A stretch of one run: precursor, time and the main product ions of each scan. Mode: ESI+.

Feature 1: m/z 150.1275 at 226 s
[(82.0152, 9); (86.9943, 16); (89.0603, 47); (100.0248, 47); (105.0037, 19); (110.0091, 10); (118.0353, 17); (128.0195, 100); (146.0299, 25); (150.1278, 50)]

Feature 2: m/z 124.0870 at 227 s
[(56.9660, 3); (79.0185, 14); (84.9612, 9); (88.0247, 15); (122.0968, 56); (124.0872, 100)]

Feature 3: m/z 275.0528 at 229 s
[(86.0971, 100); (87.1003, 5); (160.0757, 27); (202.0863, 16)]

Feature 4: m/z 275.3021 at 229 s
[(86.0970, 100); (87.1002, 5); (160.0756, 27); (202.0862, 15)]

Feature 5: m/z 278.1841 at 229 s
[(86.0970, 100); (87.1003, 48); (160.0756, 17); (161.0791, 26); (202.0861, 5); (203.0896, 15); (276.1785, 36)]

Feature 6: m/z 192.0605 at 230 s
[(86.9942, 8); (100.0248, 16); (105.0037, 8); (110.0089, 13); (118.0351, 5); (128.0194, 100); (129.0220, 17); (130.0184, 11); (146.0298, 23); (151.0352, 6)]

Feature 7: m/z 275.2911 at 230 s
[(86.0971, 100); (87.1004, 6); (160.0757, 32); (202.0864, 15)]

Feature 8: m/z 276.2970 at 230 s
[(86.0971, 100); (87.1003, 6); (160.0758, 29); (202.0864, 15)]

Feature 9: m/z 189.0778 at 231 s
[(59.0503, 8); (105.9643, 6); (121.9671, 10); (122.9618, 29); (124.9613, 25); (146.0614, 8); (149.0232, 30); (153.0921, 9); (164.9834, 100); (166.9817, 64)]

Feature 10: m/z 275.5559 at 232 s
[(86.0971, 100); (87.1004, 6); (160.0757, 27); (202.0863, 14)]

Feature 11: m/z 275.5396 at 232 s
[(86.0970, 100); (87.1003, 7); (160.0757, 30); (202.0863, 15)]

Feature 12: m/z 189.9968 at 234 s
[(82.0144, 5); (86.9942, 7); (100.0248, 12); (105.0036, 5); (110.0090, 12); (128.0193, 100); (146.0297, 24); (151.0353, 6); (164.9832, 16); (166.9813, 20)]

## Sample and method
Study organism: Law enforcement seizures, Powder
Study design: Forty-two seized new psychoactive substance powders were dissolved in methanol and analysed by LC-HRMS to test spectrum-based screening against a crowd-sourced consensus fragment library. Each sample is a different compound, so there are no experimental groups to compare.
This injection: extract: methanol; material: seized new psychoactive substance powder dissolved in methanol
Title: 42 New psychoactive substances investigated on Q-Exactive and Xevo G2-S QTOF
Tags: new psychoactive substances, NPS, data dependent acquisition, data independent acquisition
